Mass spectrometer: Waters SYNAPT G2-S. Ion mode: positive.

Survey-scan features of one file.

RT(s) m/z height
480 223.118 1.7e3
480 351.174 1.6e3
480 347.072 1.1e3
480 134.045 9.7e2
480 158.056 7.2e2
480 122.071 5.7e2
480 237.134 4.8e2
480 296.159 4.0e2
481 160.060 2.3e3
481 376.195 1.7e3
481 430.169 1.1e3
481 256.093 5.5e2
482 450.126 1.7e3
482 195.112 1.4e3
482 122.024 6.0e2
482 368.180 5.5e2
483 432.115 1.4e3
483 114.066 1.2e3
483 140.034 1.0e3
483 240.086 9.4e2
483 491.079 8.8e2
483 271.062 6.1e2
483 343.062 5.1e2
483 355.072 4.9e2
483 302.158 4.1e2
483 552.178 4.0e2
484 165.054 1.9e3
484 304.150 1.5e3
484 376.122 1.1e3
484 315.129 1.1e3
484 323.159 9.8e2
484 137.059 8.3e2
484 292.138 7.2e2
484 154.050 6.3e2
484 298.121 4.9e2
484 233.115 4.8e2
484 833.237 4.0e2
486 126.055 1.9e3
486 280.059 4.7e2
486 233.112 4.4e2
